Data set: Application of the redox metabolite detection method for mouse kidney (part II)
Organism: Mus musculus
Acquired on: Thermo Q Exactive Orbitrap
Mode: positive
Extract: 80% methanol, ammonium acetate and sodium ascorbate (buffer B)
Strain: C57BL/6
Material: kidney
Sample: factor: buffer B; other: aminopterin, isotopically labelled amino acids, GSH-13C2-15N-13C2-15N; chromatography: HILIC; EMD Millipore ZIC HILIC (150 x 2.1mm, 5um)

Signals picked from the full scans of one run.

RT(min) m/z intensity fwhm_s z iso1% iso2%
8.08 279.118 1.7e5 10 - - -
8.11 181.008 8.9e5 26 - - -
8.11 370.172 5.9e5 16 - - -
8.11 344.090 3.3e5 10 - - -
8.11 298.094 3.1e5 9 - - -
8.11 277.175 2.6e5 15 - - -
8.11 353.121 1.7e5 40 - - -
8.11 70.065 1.5e5 10 - - -
8.11 344.181 1.3e5 10 - - -
8.11 237.196 1.2e5 42 - - -
8.13 269.039 8.8e5 16 - - -
8.13 274.187 8.4e5 15 - - -
8.13 314.207 5.4e5 29 - - -
8.13 203.103 4.8e5 18 - - -
8.13 318.166 4.7e5 13 - - -
8.13 339.027 4.2e5 19 - - -
8.13 292.115 3.7e5 16 - - -
8.13 381.117 3.3e5 18 - - -
8.13 391.284 2.8e5 43 - - -
8.13 112.076 2.8e5 12 - - -
8.13 302.087 2.7e5 12 - - -
8.13 734.569 2.5e5 10 - - -
8.13 171.096 2.4e5 25 - - -
8.13 105.000 2.3e5 15 - - -
8.13 260.124 2.2e5 16 - - -
8.13 334.160 2.1e5 10 - - -
8.13 152.128 1.9e5 44 - - -
8.13 305.170 1.8e5 9 - - -
8.13 517.429 1.7e5 9 - - -
8.13 346.161 1.4e5 10 - - -
8.13 130.086 1.4e5 40 - - -
8.13 806.568 1.3e5 13 - - -
8.13 285.013 1.1e5 6 - - -
8.16 334.186 1.0e6 13 1 17 -
8.16 365.143 8.0e5 16 - - -
8.16 291.021 2.3e5 15 - - -
8.16 388.172 1.9e5 10 - - -
8.16 181.033 1.9e5 16 - - -
8.16 284.982 1.6e5 9 - - -
8.16 410.135 1.4e5 12 - - -
8.16 204.098 1.4e5 18 - - -
8.16 196.982 1.3e5 9 - - -
8.16 330.008 1.3e5 37 - - -
8.16 793.592 1.2e5 13 - - -
8.16 361.034 1.2e5 12 - - -
8.16 98.984 1.1e5 16 - - -
8.16 357.213 1.0e5 28 - - -
8.16 409.183 1.0e5 15 - - -
8.16 538.164 1.0e5 18 - - -
8.16 141.091 1.0e5 21 - - -
8.16 379.171 9.9e4 12 - - -
8.16 305.127 7.6e4 6 - - -
8.18 203.139 1.0e6 15 1 13 -
8.18 388.154 5.3e5 10 - - -
8.18 119.085 4.5e5 50 - - -
8.18 284.124 2.9e5 15 - - -
8.18 127.050 2.9e5 15 - - -
8.18 131.082 2.6e5 13 - - -
8.18 220.969 2.4e5 21 - - -
8.18 188.176 2.3e5 43 - - -
8.18 544.458 2.2e5 42 - - -
8.18 464.374 1.3e5 40 - - -
8.18 447.347 1.1e5 22 - - -
8.18 379.121 9.8e4 10 - - -
8.18 299.158 9.7e4 9 - - -
8.18 274.110 9.7e4 9 - - -
8.18 364.198 9.5e4 10 - - -
8.18 159.051 8.8e4 13 - - -
8.18 306.154 8.7e4 6 - - -
8.18 276.119 8.5e4 12 - - -
8.18 178.123 8.2e4 30 - - -
8.20 227.114 7.9e5 18 - - -
8.20 218.973 6.6e5 19 - - -
8.20 275.123 4.7e5 16 - - -
8.20 298.966 4.3e5 18 - - -
8.20 245.113 3.7e5 15 - - -
8.20 350.138 3.5e5 13 - - -
8.20 172.133 3.0e5 46 - - -
8.20 300.962 2.0e5 12 - - -
8.20 132.077 1.5e5 16 - - -
8.20 327.166 1.5e5 13 - - -
8.20 139.112 1.1e5 36 - - -
8.20 320.181 1.1e5 15 - - -
8.20 209.153 9.9e4 33 - - -
8.20 572.488 9.1e4 16 - - -
8.20 320.948 8.6e4 7 - - -
8.20 760.583 7.7e4 33 - - -
8.20 284.135 7.6e4 15 - - -
8.20 251.000 7.2e4 31 - - -
8.20 223.075 6.6e4 22 - - -
8.20 273.253 6.4e4 33 - - -
8.23 596.077 4.8e5 13 - - -
8.23 241.031 3.0e5 24 - - -
8.23 343.107 3.0e5 16 - - -
8.23 276.155 2.6e5 13 - - -
8.23 347.181 2.1e5 15 - - -
8.23 386.167 2.1e5 12 - - -
8.23 553.262 1.5e5 13 - - -
8.23 336.164 1.4e5 16 - - -
8.23 128.107 1.2e5 37 - - -
8.23 139.050 1.1e5 36 - - -
8.23 226.180 9.5e4 34 - - -
8.23 469.230 7.9e4 10 - - -
8.23 304.175 7.8e4 18 - - -
8.23 735.572 7.7e4 12 - - -
8.25 241.154 1.2e5 22 - - -
8.25 618.059 1.0e5 15 - - -
8.25 255.107 9.7e4 13 - - -
8.28 246.181 5.3e5 16 1 13 -
8.28 270.119 1.5e5 25 - - -
8.28 130.050 1.0e5 37 - - -
8.28 263.013 9.1e4 16 - - -
8.28 228.117 8.9e4 12 - - -
8.28 300.155 7.9e4 28 - - -
8.28 297.106 7.6e4 6 - - -
8.30 374.138 9.7e5 15 1 18 -
8.30 277.089 4.3e5 18 - - -
8.30 396.120 2.6e5 12 - - -
8.30 305.134 2.3e5 16 - - -
8.30 203.015 2.0e5 22 - - -
8.30 277.199 1.9e5 40 - - -
8.30 222.998 1.4e5 13 - - -
8.30 249.096 1.4e5 13 - - -
8.30 436.342 1.3e5 37 - - -
8.30 300.165 1.1e5 16 - - -
8.30 332.075 8.9e4 15 - - -
8.30 350.192 7.9e4 13 - - -
8.30 597.080 7.9e4 9 - - -
8.30 163.060 7.3e4 24 - - -
8.30 153.091 6.7e4 28 - - -
8.33 291.155 1.0e6 18 1 13 -
8.33 201.016 5.8e5 13 - - -
8.33 361.172 4.1e5 15 - - -
8.33 100.076 3.7e5 19 - - -
8.33 255.134 2.4e5 40 1 19 -
8.33 87.044 1.8e5 18 - - -
8.33 429.208 1.5e5 21 - - -
8.33 350.102 1.2e5 15 - - -
8.33 293.063 1.2e5 16 - - -
8.33 311.123 1.1e5 18 - - -
8.33 237.108 9.3e4 27 - - -
8.33 135.080 7.9e4 25 - - -
8.33 188.092 7.5e4 22 - - -
8.33 308.045 6.9e4 9 - - -
8.33 349.079 6.8e4 10 - - -
8.35 384.150 2.4e5 22 - - -
8.35 149.117 7.6e4 34 - - -
8.38 290.134 7.5e5 15 1 14 -
8.38 322.107 5.5e5 16 1 13 -
8.38 146.980 3.6e5 33 - - -
8.38 176.092 3.2e5 16 - - -
8.38 178.107 2.8e5 33 - - -
8.38 183.086 2.4e5 18 - - -
8.38 309.042 2.0e5 15 - - -
8.38 313.151 1.7e5 13 - - -
8.38 407.269 1.5e5 43 - - -
8.38 364.187 1.3e5 18 - - -
8.38 117.066 1.0e5 24 - - -
8.38 304.086 1.0e5 10 - - -
8.38 263.160 8.6e4 19 - - -
8.38 249.037 7.3e4 24 - - -
8.40 406.132 1.0e6 24 1 17 -
8.40 233.063 6.4e5 21 - - -
8.40 90.055 4.5e5 18 - - -
8.40 243.145 3.2e5 19 - - -
8.40 339.264 2.6e5 42 - - -
8.40 221.042 2.3e5 18 - - -
8.40 422.106 1.9e5 22 - - -
8.40 312.116 1.8e5 18 - - -
8.40 192.087 1.6e5 16 - - -
8.40 400.133 1.5e5 18 - - -
8.40 234.108 1.1e5 33 - - -
8.40 246.097 9.8e4 13 - - -
8.40 151.112 8.4e4 31 - - -
8.40 390.243 6.6e4 13 - - -
8.43 265.127 1.2e5 15 - - -
8.43 288.155 1.0e5 15 - - -
8.43 144.927 7.0e4 13 - - -
8.43 313.136 6.5e4 10 - - -
8.48 378.151 3.1e5 16 - - -
8.48 389.239 3.0e5 19 - - -
8.48 261.181 1.6e5 19 - - -
8.48 285.093 9.7e4 10 - - -
8.48 230.113 9.1e4 18 - - -
8.48 114.055 8.5e4 18 - - -
8.48 411.222 7.2e4 15 - - -
8.48 324.095 6.5e4 16 - - -
8.48 158.118 6.3e4 6 - - -
8.50 263.111 4.0e5 15 - - -
8.50 308.121 3.2e5 16 - - -
8.50 128.953 2.0e5 19 - - -
8.50 275.135 1.1e5 21 - - -
8.50 218.102 9.7e4 18 - - -
8.50 130.123 7.0e4 16 - - -
8.53 146.165 9.8e5 46 - - -
8.53 144.982 7.4e5 36 - - -
8.53 370.172 4.2e5 13 1 18 -
8.53 361.208 4.0e5 13 1 22 -
8.53 141.999 3.4e5 22 - - -
8.53 299.135 2.4e5 18 - - -
8.53 545.888 2.0e5 15 3 98 -
8.53 274.092 1.9e5 19 - - -
8.53 212.103 1.9e5 15 - - -
8.53 242.126 1.3e5 18 - - -
8.53 178.071 1.1e5 21 - - -
8.53 364.148 9.9e4 13 - - -
8.53 352.117 9.4e4 19 - - -
8.53 383.191 8.5e4 12 - - -
8.53 378.212 7.7e4 12 - - -
8.53 258.118 7.6e4 15 - - -
8.53 192.050 7.0e4 30 - - -
8.53 229.129 6.7e4 16 - - -
8.53 113.060 6.3e4 27 - - -
8.53 818.327 6.3e4 13 - - -
8.55 244.129 5.6e5 16 1 11 -
8.55 185.590 4.8e5 13 2 16 -
8.55 250.051 3.5e5 39 - - -
8.55 454.192 3.4e5 15 1 20 -
8.55 228.196 3.0e5 52 - - -
8.55 320.170 2.9e5 13 - - -
8.55 148.060 2.2e5 18 - - -
8.55 163.133 2.0e5 47 - - -
8.55 230.121 2.0e5 42 - - -
8.55 289.175 1.8e5 13 - - -
8.55 89.107 1.8e5 43 - - -
8.55 214.032 1.8e5 18 - - -
8.55 232.043 1.8e5 37 - - -
8.55 292.102 1.5e5 16 - - -
8.55 222.085 1.1e5 10 - - -
8.55 223.081 8.8e4 21 - - -
8.55 497.228 8.7e4 12 - - -
8.55 180.978 8.6e4 16 - - -
8.55 214.180 8.4e4 37 - - -
8.55 384.213 8.1e4 12 - - -
8.58 310.113 6.2e5 15 1 11 -
8.58 227.100 5.9e5 12 - - -
8.58 187.108 5.8e5 15 - - -
8.58 538.175 2.6e5 15 - - -
8.58 171.138 1.6e5 39 - - -
8.58 219.097 1.5e5 22 - - -
8.58 279.047 1.4e5 19 - - -
8.58 202.068 1.1e5 16 - - -
8.58 254.062 1.1e5 13 - - -
8.58 128.071 1.0e5 31 - - -
8.58 315.166 6.4e4 15 - - -
8.60 383.116 1.0e6 12 1 14 -
8.60 219.026 4.9e5 21 - - -
8.60 164.029 3.0e5 15 - - -
8.60 243.074 1.5e5 13 - - -
8.60 239.114 1.5e5 15 - - -
8.60 229.058 1.5e5 12 - - -
8.60 328.011 9.9e4 37 - - -
8.60 233.042 8.0e4 12 - - -
8.60 244.079 7.7e4 9 - - -
8.60 414.140 6.9e4 13 - - -
8.63 213.084 5.8e5 12 - - -
8.63 275.160 4.3e5 16 - - -
8.63 332.095 2.6e5 18 - - -
8.63 397.132 2.4e5 7 - - -
8.63 177.069 2.2e5 15 - - -
8.63 939.782 2.1e5 13 - - -
8.63 297.142 1.8e5 13 - - -
8.63 233.149 1.7e5 15 - - -
8.63 731.498 1.4e5 4 - - -
8.63 142.047 1.3e5 13 - - -
8.63 319.161 1.0e5 10 - - -
8.63 346.125 1.0e5 10 - - -
8.63 129.139 1.0e5 36 - - -
8.63 173.092 1.0e5 9 - - -
8.63 379.121 8.4e4 10 - - -
8.63 261.096 8.3e4 13 - - -
8.65 303.155 6.1e5 13 - - -
8.65 174.076 1.7e5 16 - - -
8.65 148.043 1.6e5 16 - - -
8.65 306.030 1.2e5 15 - - -
8.65 260.160 1.2e5 18 - - -
8.65 342.166 1.2e5 16 - - -
8.65 825.143 1.1e5 7 - - -
8.65 197.092 1.1e5 7 - - -
8.65 539.178 1.0e5 9 - - -
8.65 385.004 9.7e4 13 - - -
8.65 301.074 9.6e4 12 - - -
8.65 145.049 9.4e4 15 - - -
8.65 320.160 9.1e4 10 - - -
8.65 290.171 8.0e4 10 - - -
8.68 338.182 5.1e5 15 1 28 -
8.68 349.117 4.2e5 19 - - -
8.68 272.124 3.4e5 15 - - -
8.68 194.033 2.4e5 13 - - -
8.68 342.127 2.2e5 10 - - -
8.68 189.087 1.8e5 10 - - -
8.68 323.000 1.3e5 13 - - -
8.70 74.060 7.9e5 16 - - -
8.70 320.145 7.7e5 13 1 16 -
8.70 252.144 5.3e5 13 - - -
8.70 307.026 5.1e5 18 - - -
8.70 327.166 2.4e5 12 - - -
8.70 214.091 2.2e5 46 - - -
8.70 187.070 1.4e5 9 - - -
8.70 410.155 1.3e5 7 - - -
8.70 368.181 1.3e5 12 - - -
8.70 792.172 1.2e5 7 - - -
8.70 300.166 1.1e5 10 - - -
8.70 147.169 1.1e5 30 - - -
8.70 319.150 1.1e5 7 - - -
8.70 187.035 8.5e4 9 - - -
8.70 252.997 7.1e4 24 - - -
8.73 156.070 7.5e5 12 - - -
8.73 213.098 7.0e5 18 - - -
8.73 332.164 6.6e5 12 - - -
8.73 822.561 3.7e5 12 - - -
8.73 391.101 2.4e5 12 - - -
8.73 425.239 2.2e5 9 - - -
8.73 82.052 1.9e5 10 - - -
8.73 212.112 1.9e5 13 - - -
8.73 367.164 1.5e5 7 - - -
8.73 386.146 1.2e5 9 - - -
8.73 326.171 7.9e4 18 - - -
8.75 157.074 1.0e6 12 - - -
8.75 125.076 8.8e5 13 - - -
8.75 354.202 7.8e5 12 - - -
8.75 710.096 4.4e5 10 1 33 -
8.75 74.014 4.1e5 12 - - -
8.75 822.685 3.7e5 10 - - -
8.75 118.079 3.3e5 10 - - -
8.75 731.389 3.3e5 6 - - -
8.75 74.013 3.0e5 12 - - -
8.75 704.085 2.9e5 4 - - -
8.75 164.084 2.4e5 7 - - -
8.75 156.128 2.1e5 9 - - -
8.75 206.048 2.0e5 7 - - -
8.75 125.071 1.8e5 46 - - -
8.75 284.079 1.7e5 7 - - -
8.75 156.024 1.7e5 9 - - -
8.75 123.040 1.6e5 21 - - -
8.75 325.143 1.4e5 10 - - -
8.75 70.065 1.0e5 21 - - -
8.77 367.066 8.1e5 13 - - -
8.77 369.061 3.7e5 9 - - -
8.77 113.107 3.3e5 13 - - -
8.77 242.113 2.8e5 9 - - -
8.77 228.232 2.4e5 44 - - -
8.77 325.056 2.1e5 9 - - -
8.80 252.078 6.0e5 7 - - -
8.80 543.242 3.2e5 7 - - -
8.80 123.055 3.1e5 157 - - -
8.85 97.991 5.8e5 6 - - -
8.90 115.050 9.4e5 19 - - -
8.90 72.055 8.5e5 17 - - -
8.90 445.162 7.5e5 10 - - -
8.92 350.181 1.0e6 15 - - -
8.92 132.060 7.3e5 9 - - -
8.92 180.086 5.2e5 25 - - -
8.94 127.019 9.7e5 25 - - -
8.94 86.095 6.4e5 17 - - -
8.94 257.545 5.7e5 13 - - -
8.94 493.154 4.9e5 7 - - -
8.97 133.083 1.1e6 22 - - -
8.97 124.997 6.3e5 28 - - -
8.97 139.123 5.9e5 22 - - -
8.97 86.060 4.6e5 18 - - -
8.99 134.083 7.2e5 19 - - -
8.99 258.678 5.3e5 17 - - -
9.02 91.058 1.1e6 22 - - -
9.04 479.139 9.2e5 17 - - -
9.04 166.062 8.8e5 16 - - -
9.04 134.077 5.4e5 20 - - -
9.07 126.016 8.5e5 13 - - -
9.07 91.769 4.4e5 26 - - -
9.09 307.083 9.0e5 16 - - -
9.09 508.140 6.3e5 9 - - -
9.14 186.106 7.9e5 23 - - -
9.16 378.046 5.5e5 9 - - -
9.16 485.071 5.3e5 12 - - -
9.16 92.016 3.3e5 16 - - -
9.19 398.033 9.6e5 13 - - -
9.19 523.047 7.5e5 13 - - -
9.19 147.069 7.1e5 4 - - -
9.21 465.106 8.4e5 10 - - -
9.21 345.078 8.3e5 13 - - -
9.21 235.042 6.5e5 13 - - -
9.21 582.590 5.1e5 10 - - -
9.21 126.060 3.9e5 7 - - -
9.21 522.119 3.8e5 9 - - -
9.21 112.023 3.1e5 12 - - -
9.23 610.085 3.7e5 7 - - -
9.26 395.069 1.1e6 9 2 45 -
9.26 520.084 1.1e6 10 2 53 -
9.26 524.058 8.2e5 12 - - -
9.26 111.092 7.1e5 10 - - -
9.26 217.129 3.7e5 9 - - -
9.26 307.150 3.2e5 13 - - -
9.26 734.568 3.0e5 41 - - -
9.26 768.090 2.2e5 12 - - -
9.26 462.146 2.0e5 12 - - -
9.28 336.119 4.0e5 12 - - -
9.31 428.036 7.6e5 13 - - -
9.31 73.902 5.3e5 13 - - -
9.31 384.548 4.1e5 12 - - -
9.31 238.099 3.1e5 215 - - -
